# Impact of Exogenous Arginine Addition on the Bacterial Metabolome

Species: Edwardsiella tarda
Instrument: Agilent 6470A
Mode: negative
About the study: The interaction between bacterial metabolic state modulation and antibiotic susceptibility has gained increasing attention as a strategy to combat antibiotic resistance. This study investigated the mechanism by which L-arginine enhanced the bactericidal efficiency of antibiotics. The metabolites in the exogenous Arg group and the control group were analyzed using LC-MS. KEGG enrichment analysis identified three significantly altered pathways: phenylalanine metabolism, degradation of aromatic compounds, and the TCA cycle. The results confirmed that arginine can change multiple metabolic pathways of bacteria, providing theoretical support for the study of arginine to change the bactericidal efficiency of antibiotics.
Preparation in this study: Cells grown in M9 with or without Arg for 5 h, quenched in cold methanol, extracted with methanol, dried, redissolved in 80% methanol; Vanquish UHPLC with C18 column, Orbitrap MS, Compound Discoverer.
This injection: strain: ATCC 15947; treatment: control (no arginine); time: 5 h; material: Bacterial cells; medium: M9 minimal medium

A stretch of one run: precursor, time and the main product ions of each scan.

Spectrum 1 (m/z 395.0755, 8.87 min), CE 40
227.201 100

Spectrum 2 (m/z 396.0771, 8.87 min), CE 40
78.958 6
227.201 100
228.205 55

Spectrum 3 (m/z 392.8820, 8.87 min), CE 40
78.958 8
110.984 7
167.010 7
219.033 11
219.068 4
221.761 5
225.185 100

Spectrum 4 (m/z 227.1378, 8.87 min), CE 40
220.831 88
227.135 100

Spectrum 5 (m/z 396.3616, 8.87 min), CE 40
227.201 33
228.205 100

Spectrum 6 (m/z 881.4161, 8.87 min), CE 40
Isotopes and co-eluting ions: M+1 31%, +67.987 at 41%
78.958 5
227.201 100
395.220 38
463.207 12
813.432 11

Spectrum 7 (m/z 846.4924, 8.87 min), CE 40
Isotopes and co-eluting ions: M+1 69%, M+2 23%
78.958 22
140.011 6
152.994 18
165.975 5
196.037 10
227.201 57
253.217 92
319.155 4
326.271 4
378.889 4
395.219 24
450.262 100
477.803 4
632.379 4
694.590 7
694.724 5

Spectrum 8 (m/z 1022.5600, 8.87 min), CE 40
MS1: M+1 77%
78.958 10
122.000 7
152.995 19
196.037 8
267.233 100
464.278 9
626.331 86
627.336 4

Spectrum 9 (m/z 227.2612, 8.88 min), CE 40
218.213 100
218.240 39

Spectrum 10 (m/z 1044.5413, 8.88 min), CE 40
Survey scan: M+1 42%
78.958 22
122.000 6
152.995 25
196.036 9
218.143 14
227.201 16
267.233 100
268.059 5
268.236 5
464.278 14
626.331 80
627.332 8

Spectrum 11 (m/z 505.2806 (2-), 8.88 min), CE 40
78.958 33
101.200 6
140.011 8
152.994 66
174.151 7
196.038 10
227.202 12
241.217 78
253.217 91
267.232 100
268.235 7
303.460 11
318.752 6
378.167 7
438.261 54
505.281 87
694.911 12
743.325 8
757.349 10

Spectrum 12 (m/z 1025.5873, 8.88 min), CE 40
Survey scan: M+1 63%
78.958 79
96.968 6
152.995 100
267.232 56
421.237 4
560.299 30
1025.587 31

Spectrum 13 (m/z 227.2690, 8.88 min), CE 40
227.148 1
227.159 1
227.202 100
227.244 1
227.270 1

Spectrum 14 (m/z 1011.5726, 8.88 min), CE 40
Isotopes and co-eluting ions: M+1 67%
78.958 83
96.968 9
97.021 4
152.995 100
224.788 5
253.217 27
267.232 21
546.290 18
560.298 17
846.821 4
1011.568 26

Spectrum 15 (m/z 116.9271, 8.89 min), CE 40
99.925 18
100.925 3
116.928 100

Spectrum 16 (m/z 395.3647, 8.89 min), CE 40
227.201 100
228.205 5

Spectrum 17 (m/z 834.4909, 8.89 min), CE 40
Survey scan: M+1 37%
78.958 17
196.036 9
221.758 6
227.201 57
241.216 100
395.220 25
438.262 78

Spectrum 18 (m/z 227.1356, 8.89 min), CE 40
217.951 80
217.978 100

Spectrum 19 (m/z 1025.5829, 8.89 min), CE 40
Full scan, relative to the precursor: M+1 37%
78.958 76
96.968 7
152.995 100
218.126 7
218.153 15
267.233 55
268.237 5
560.301 27
993.557 4
1025.589 26

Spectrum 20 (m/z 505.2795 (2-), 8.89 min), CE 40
78.958 35
149.795 6
152.995 67
154.843 6
196.037 12
218.094 6
218.136 23
218.168 7
224.779 11
224.802 7
227.202 10
241.217 80
253.217 83
267.233 100
340.985 7
376.056 6
438.262 57
464.993 7
505.280 84
603.949 6
743.334 10
777.896 6

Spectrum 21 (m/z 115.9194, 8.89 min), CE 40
99.925 29
115.920 100

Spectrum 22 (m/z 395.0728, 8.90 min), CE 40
227.201 100

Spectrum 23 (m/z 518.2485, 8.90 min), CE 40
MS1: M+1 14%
78.958 20
140.011 4
152.995 20
196.037 7
217.975 11
218.001 11
253.217 100
267.232 14
268.236 24
450.262 63

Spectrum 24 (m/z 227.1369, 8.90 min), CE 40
217.808 100
217.835 86

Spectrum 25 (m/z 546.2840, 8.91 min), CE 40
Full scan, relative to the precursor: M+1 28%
78.958 43
96.968 7
152.995 100
217.874 9
217.905 26
217.940 7
218.992 9
219.013 17
219.034 9
253.217 94
257.088 4
292.058 9
340.700 4
546.284 60

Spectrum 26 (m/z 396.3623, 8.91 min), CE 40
227.201 33
228.205 100

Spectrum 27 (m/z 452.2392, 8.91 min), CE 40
78.958 31
112.984 55
152.995 23
180.973 10
196.037 8
221.214 9
221.239 7
224.032 6
227.201 100
241.217 16
248.960 22
253.217 40
254.220 34
255.224 58
395.222 5

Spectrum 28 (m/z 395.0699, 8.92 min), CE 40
227.201 100

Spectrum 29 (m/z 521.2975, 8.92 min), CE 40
78.958 8
112.984 51
152.995 8
180.972 8
218.033 9
218.998 4
219.019 5
227.201 10
248.960 21
267.233 100
316.947 7
464.279 16
521.300 19

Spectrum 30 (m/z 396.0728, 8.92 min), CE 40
78.958 8
110.984 5
185.021 4
227.201 100
228.205 75

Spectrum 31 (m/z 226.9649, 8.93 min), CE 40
158.978 100

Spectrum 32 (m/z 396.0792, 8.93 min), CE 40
78.958 6
110.984 5
227.201 100
228.205 65

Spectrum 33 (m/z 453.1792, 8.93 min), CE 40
78.958 7
112.984 100
152.994 5
180.972 15
220.869 6
220.895 6
225.186 5
227.201 63
228.205 9
248.960 34
256.233 4
395.219 14
453.177 17

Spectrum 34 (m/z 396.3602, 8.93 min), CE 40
78.958 4
227.201 33
228.205 100

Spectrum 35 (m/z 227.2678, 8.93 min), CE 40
158.977 100

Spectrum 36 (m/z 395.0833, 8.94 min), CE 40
227.201 100

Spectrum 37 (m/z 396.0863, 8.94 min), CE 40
78.958 5
227.201 46
228.205 100

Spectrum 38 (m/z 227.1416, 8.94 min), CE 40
158.978 64
221.761 100

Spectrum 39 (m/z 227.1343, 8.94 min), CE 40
158.977 49
227.133 100

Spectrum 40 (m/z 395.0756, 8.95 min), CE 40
227.201 100

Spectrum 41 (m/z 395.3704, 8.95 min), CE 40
78.958 5
227.202 100
228.204 5

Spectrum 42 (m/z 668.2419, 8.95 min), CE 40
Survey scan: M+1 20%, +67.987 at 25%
78.958 8
112.984 16
227.201 4
228.204 5
267.233 100
464.277 41
532.265 18

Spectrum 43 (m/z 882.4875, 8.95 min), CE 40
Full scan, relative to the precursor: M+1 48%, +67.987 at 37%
78.958 10
227.201 61
228.205 5
267.233 100
395.220 25
464.278 49
882.493 10

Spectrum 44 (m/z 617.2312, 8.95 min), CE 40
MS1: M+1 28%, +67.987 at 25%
78.958 21
100.932 7
100.971 5
115.920 16
130.943 15
131.856 5
152.995 34
217.959 36
217.986 18
253.217 100
267.234 8
435.893 6
481.257 72
549.247 6

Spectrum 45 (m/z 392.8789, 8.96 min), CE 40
167.010 7
219.046 11
224.770 4
224.792 6
225.185 100
372.993 4

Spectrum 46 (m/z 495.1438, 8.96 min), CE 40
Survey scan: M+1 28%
78.958 78
99.925 14
110.984 10
115.920 16
116.928 12
140.011 9
152.995 16
178.883 27
179.891 24
180.899 12
193.907 33
194.915 12
196.894 36
218.185 19
218.221 9
218.250 5
218.277 5
227.201 11
249.934 6
267.232 22
407.219 6
495.145 100

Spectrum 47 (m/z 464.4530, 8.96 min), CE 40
267.233 100
268.236 8

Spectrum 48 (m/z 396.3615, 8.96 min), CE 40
78.958 8
110.984 5
167.010 5
227.201 32
228.205 100
229.207 4

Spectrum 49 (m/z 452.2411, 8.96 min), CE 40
78.958 41
112.984 82
120.075 4
152.995 26
180.972 17
196.037 8
210.051 5
216.056 5
224.032 6
224.772 7
224.794 6
227.201 100
241.217 10
248.961 27
253.217 40
254.220 33
255.229 81
395.219 8

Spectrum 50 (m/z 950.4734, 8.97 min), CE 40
78.958 8
219.023 5
227.201 26
267.233 100
395.221 9
464.277 47
882.493 5

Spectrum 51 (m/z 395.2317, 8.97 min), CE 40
78.958 6
110.984 5
167.010 6
227.201 100

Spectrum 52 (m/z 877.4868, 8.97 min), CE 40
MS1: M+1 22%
78.958 17
152.995 28
253.217 86
481.257 100

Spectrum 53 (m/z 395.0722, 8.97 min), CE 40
78.958 8
110.984 6
167.010 7
227.201 100

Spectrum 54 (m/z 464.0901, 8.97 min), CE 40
267.233 100

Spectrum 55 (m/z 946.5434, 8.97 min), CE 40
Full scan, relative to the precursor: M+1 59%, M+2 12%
78.958 12
152.995 27
227.031 4
253.217 92
481.257 100
482.259 5

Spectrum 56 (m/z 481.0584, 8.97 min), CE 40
78.958 13
152.995 26
253.217 100

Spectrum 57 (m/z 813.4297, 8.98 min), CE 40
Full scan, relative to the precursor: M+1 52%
78.958 11
110.984 6
167.011 8
227.175 4
227.201 100
395.220 58
813.439 7

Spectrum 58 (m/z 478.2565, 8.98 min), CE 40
78.958 9
253.217 13
267.233 100

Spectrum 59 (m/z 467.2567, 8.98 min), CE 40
78.958 7
267.233 28
268.236 100
269.239 59
270.242 73

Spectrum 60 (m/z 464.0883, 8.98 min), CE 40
267.233 100
